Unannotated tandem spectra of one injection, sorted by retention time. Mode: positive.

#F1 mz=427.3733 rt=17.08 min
strong (>30%): 269.1500
medium (5-30%): 287.1773 128.9829 409.2387 111.0020
weak (<5%): 410.3203 418.7019 367.2217 141.1168 315.2910 185.1365

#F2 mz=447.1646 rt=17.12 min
strong (>30%): 391.0694 335.0700
medium (5-30%): 259.0046 279.0592 223.0322 215.1865 271.1160 240.9916 289.0986
weak (<5%): 429.3759 159.0484 335.6776 213.1392 141.0844 177.0087 307.2838 430.2842

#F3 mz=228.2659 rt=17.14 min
strong (>30%): 210.1330 211.1337
medium (5-30%): 128.1482 175.1838 173.0002 196.1324 182.1642 170.0763 158.1729 154.1711 97.1275 171.1654 98.1026 168.0347 166.0619
weak (<5%): 141.1616 169.0262 186.9395 201.0892

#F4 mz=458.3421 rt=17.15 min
strong (>30%): 315.1763 133.0843 165.0889 121.0633 291.2283 209.1145
medium (5-30%): 247.2027 227.1245 177.1096 147.0787 271.1504 441.3127
weak (<5%): 149.0952 191.1045 335.2502 361.8513 221.1381 317.2902 425.6597 116.9872

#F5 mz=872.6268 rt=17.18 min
strong (>30%): 687.6445
medium (5-30%): 785.5645 855.5088 854.5004 588.1785
weak (<5%): 786.7759 828.4395 813.2577 771.3911 688.4319 686.6124

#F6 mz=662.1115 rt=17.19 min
strong (>30%): 198.1097 170.1153
medium (5-30%): 547.0483

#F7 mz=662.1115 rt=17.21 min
strong (>30%): 198.0654
medium (5-30%): 170.0394 617.5508 644.5868 575.2264 645.4396 587.6202
weak (<5%): 335.2578 618.3567 643.2200 291.2567 602.3734 577.2310 604.4059 636.6198 631.9901 305.3692 491.0581 372.4442

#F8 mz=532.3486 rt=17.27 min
strong (>30%): 375.1672 431.2286
medium (5-30%): 487.2899
weak (<5%): 319.1053 103.0379 532.3420

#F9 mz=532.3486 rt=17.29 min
strong (>30%): 487.2668
medium (5-30%): 431.2469 391.2802 515.3755
weak (<5%): 514.2266 441.3172 389.3799 524.0524 194.9561

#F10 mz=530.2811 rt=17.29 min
strong (>30%): 103.0377 157.0475 389.2628
medium (5-30%): 119.0840 203.1765 133.0994 91.0531 105.0686 95.0844 93.0688 269.2230 121.0995 330.2751 131.0838 107.0842 145.0992 147.1150 109.0998 157.0987 171.1148 117.0683 225.1095
weak (<5%): 135.1150 161.1300 175.1458 159.1145 143.0834 133.0841 129.0681 185.1299 189.1611 201.1602 97.0635 244.0531 146.9796 231.1211

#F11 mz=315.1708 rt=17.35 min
strong (>30%): 117.0019
medium (5-30%): 193.0269 297.0819 195.0230
weak (<5%): 120.9612

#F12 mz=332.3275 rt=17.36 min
strong (>30%): 332.3271 119.0842
medium (5-30%): 136.1105 212.2346
weak (<5%): 91.0532 240.2654 290.2443 214.2501

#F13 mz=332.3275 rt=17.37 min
strong (>30%): 212.1800 119.0629 136.0654 290.2310
medium (5-30%): 214.2504 240.2243 314.1523 315.2745 91.0809
weak (<5%): 211.0161 258.0586 272.1018 288.0854

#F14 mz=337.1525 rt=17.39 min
strong (>30%): 319.3017
medium (5-30%): 291.3222 277.1544 263.2617 320.2179 309.2719 249.1604 293.1875 295.1931 205.1086 260.1895
weak (<5%): 279.1243 140.0943 163.1357 215.1480 234.1895 301.0457 235.2309 253.2399 283.2191 302.3518 245.1136 116.0962 239.2135 223.2175 273.1216

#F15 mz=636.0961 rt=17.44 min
strong (>30%): 172.0946 112.0744 576.0743 636.0950
medium (5-30%): 573.0648 184.0711 133.0841 575.2437
weak (<5%): 619.0647 294.3281 265.1447 618.6155 319.6854 348.2752 402.7054 408.4692 334.8863 421.0124

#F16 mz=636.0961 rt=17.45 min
strong (>30%): 619.1716 618.3551 601.1182
medium (5-30%): 576.1277 172.0652 551.2570
weak (<5%): 606.7886 492.3408 184.0914 429.3205 477.3180 474.5212 580.2849

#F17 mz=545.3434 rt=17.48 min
strong (>30%): 527.3257 528.3044 485.1402 433.2318 486.2420 487.3111
medium (5-30%): 501.0130 356.3465 470.9551 499.2387 454.9331 460.1078 463.2991 416.2122 503.7242 415.2919 283.0041 413.2463 493.1784 427.4424 372.2888 263.2202 475.5706 449.5104 459.2882 472.9008 489.1401 389.2693 417.3820 536.3930 203.1501 482.8807 382.3293 425.0087 339.3014 442.2308

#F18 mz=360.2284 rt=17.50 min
strong (>30%): 320.8502 119.0841
medium (5-30%): 330.8459 269.9621 240.2655 271.9615 164.1412 319.8533 318.8520 229.9216 231.9185
weak (<5%): 282.1153 218.0000 120.1522 303.7186 317.0535 178.9442

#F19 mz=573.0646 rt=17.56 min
strong (>30%): 184.0709
medium (5-30%): 109.0636 167.9780 511.2134 133.0846 185.0741 573.0648 127.0736 185.9872
weak (<5%): 429.2334 529.2246 467.1848 200.9462 487.7373 128.0704 417.3446 133.1309 224.0528

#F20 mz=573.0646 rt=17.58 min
strong (>30%): 555.4130 183.9301 511.3573
medium (5-30%): 554.3553 564.8889 528.4746 488.2801 515.4559 556.4916 527.5249 512.3956 487.4460 513.2971 261.1077 468.1207 506.3052 184.9965 475.3577 255.1698 451.2856 427.3490 550.2441 428.4623 538.4930 481.3177 517.3398 441.4383 413.3549 309.3420 426.1917 425.1980
weak (<5%): 469.1638 453.0876 514.4962 486.1389 433.4696

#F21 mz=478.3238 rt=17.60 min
strong (>30%): 478.3228
medium (5-30%): 104.1059 240.0963 184.0709 181.0237
weak (<5%): 337.2694 124.9983

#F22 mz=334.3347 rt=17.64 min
strong (>30%): 334.3335 120.0874
medium (5-30%): 119.0841 213.2378 121.0907 214.2407
weak (<5%): 212.2344 215.2535 216.2567

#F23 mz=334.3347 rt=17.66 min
strong (>30%): 214.2536 120.0781 119.1140 316.2934 212.1777
medium (5-30%): 121.1174 248.9619 292.1727 118.0974 317.2991 275.0656 299.3424 270.8603 274.1237 276.2196 298.0546
weak (<5%): 288.2528 278.0909 226.2564 256.2201 178.1049 91.0441 223.1128 123.0194 177.1359 183.1796 232.9220 251.9440 234.0386 204.9861 273.1058

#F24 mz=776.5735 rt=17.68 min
strong (>30%): 591.5579
medium (5-30%): 759.5535 758.7839 691.2892
weak (<5%): 494.4477 392.4324 718.6030 433.4110 741.5964 740.3702 557.4877 760.3630 415.4437 764.6257 733.9042 451.0019 405.0522 609.3044 520.2706

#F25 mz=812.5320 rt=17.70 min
strong (>30%): 207.9142 725.5854 605.5933 627.5532 714.6606
medium (5-30%): 645.5806 454.3756
weak (<5%): 724.5459 732.5868 776.7847 528.4428 726.5106 769.9583 751.9115 727.2147 777.4459 715.9249

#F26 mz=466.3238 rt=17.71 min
strong (>30%): 466.3225 104.1058
medium (5-30%): 184.0709 240.0963 181.0237
weak (<5%): 124.9983 325.2693 166.0602 185.0747

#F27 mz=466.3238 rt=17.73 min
strong (>30%): 240.1354 104.0469 449.3581 325.2953 181.0088 184.0232
medium (5-30%): 448.3745 421.1714 407.2275 434.3501 406.1671 430.8530 457.9815 388.3412 185.1373 380.8389 403.3865
weak (<5%): 438.4593 373.3379 124.9492 284.2177 410.2919 207.2240 368.4126 166.0110 337.1153 454.3438 329.0267 241.1305 424.2868 408.9856 449.9988 212.0262 308.1136 350.2766 181.9684

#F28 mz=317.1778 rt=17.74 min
strong (>30%): 118.0718 117.0685 119.0751
medium (5-30%): 91.0532 92.0565

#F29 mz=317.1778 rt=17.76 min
strong (>30%): 117.9886 116.9882 299.1922
medium (5-30%): 119.0738 194.0342 195.0488 193.0425 197.0536 196.1544
weak (<5%): 122.0717 300.2357

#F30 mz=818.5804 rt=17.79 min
strong (>30%): 633.5669
medium (5-30%): 731.5288 801.6306 758.3326
weak (<5%): 525.3685 732.7979 586.7184 582.1755 755.4520 351.8260 540.4168 789.0085 756.3254 669.5436 777.5240 656.6463

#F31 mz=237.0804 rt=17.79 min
strong (>30%): 116.9666 195.0335
medium (5-30%): 134.9769
weak (<5%): 152.9872 117.0686 237.0805

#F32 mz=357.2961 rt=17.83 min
strong (>30%): 316.8543 115.0376 227.9223 326.8499
medium (5-30%): 267.9642 117.0686 237.9178 91.0533 133.0634 105.0319 276.8119 237.1241 287.0033 324.9815 209.9106
weak (<5%): 286.8075 279.9546 341.0137 339.2244 317.8549 228.9567 247.9704 204.9108 327.8721 255.8660 249.2291 93.9725 96.9310

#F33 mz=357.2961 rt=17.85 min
strong (>30%): 245.1282 115.0052
medium (5-30%): 339.1967 341.0274 227.0838 133.0486 237.1112
weak (<5%): 296.9441 340.2018 357.3001 348.7781 321.3978 117.0290 299.1487 219.0608

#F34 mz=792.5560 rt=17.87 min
strong (>30%): 607.6673
medium (5-30%): 705.5231 605.8911 606.6501 774.7341 756.5525 775.6906 733.6360 736.1671 651.7598
weak (<5%): 707.2808 573.4631 730.5930 694.7671 609.5110 761.4951 757.4045 470.2889 184.0990 649.4167 751.4589 288.9506 540.7797 421.1955 509.6690 424.2140 490.4402 671.4166 595.3408 655.7493 556.3271 586.5204 545.9863 323.3108 765.2026 695.3812

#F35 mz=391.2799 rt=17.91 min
strong (>30%): 279.0941 148.9247
medium (5-30%): 113.0399 261.0256 166.9525 373.3055
weak (<5%): 374.2971

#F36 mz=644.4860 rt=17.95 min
strong (>30%): 133.0843
medium (5-30%): 177.1098 117.0896 97.1005
weak (<5%): 111.1161 131.0693 570.6374 235.9612 612.2860 486.0364 426.2660 264.0949 120.0283 198.0998 545.3389 357.3408 149.0859

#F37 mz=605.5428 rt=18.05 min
strong (>30%): 605.5426
medium (5-30%): 95.0845 265.2493 109.1000 97.1001 135.1152 123.1154 121.0997 133.0844 111.1156 267.2650
weak (<5%): 247.2391 306.2469 149.1304 137.1308 151.1462 305.2437 93.0688 165.0884 134.0876 177.1096 125.1308 165.1616 153.1254 107.0843 262.2224 163.1467 249.2538 209.1139 121.0633 588.4008 448.2592 261.2157 113.0958 166.0920 111.0807

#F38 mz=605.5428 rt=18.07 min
strong (>30%): 588.4138 547.4538
medium (5-30%): 546.3973 265.3157 587.3521
weak (<5%): 518.5472 531.5005 570.5068 545.4652 442.4588 321.2773 589.0233 247.2469 520.4313 448.3392 441.6765

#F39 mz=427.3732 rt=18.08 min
strong (>30%): 111.0428 129.0532 101.0586
medium (5-30%): 95.0844 109.0998 105.0323
weak (<5%): 147.0632 269.2062 123.1154 185.0787 225.2199 97.1001 137.1310

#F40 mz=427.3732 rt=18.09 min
strong (>30%): 269.0947
medium (5-30%): 287.1667 129.0688 409.2783 184.9979 111.0321
weak (<5%): 410.2818 141.1335 366.9932 418.3516

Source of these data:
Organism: Homo sapiens
Mass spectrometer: LTQ Orbitrap Velos
Treatment: mock infection
Material: cultured lung cells, lipid extract
Time: 48 h
Extract: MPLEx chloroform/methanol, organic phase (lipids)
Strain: Calu-3
Method: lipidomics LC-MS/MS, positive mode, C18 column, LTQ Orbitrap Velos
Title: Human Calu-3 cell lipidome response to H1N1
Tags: omics, lipidomics, H7N9
Accession: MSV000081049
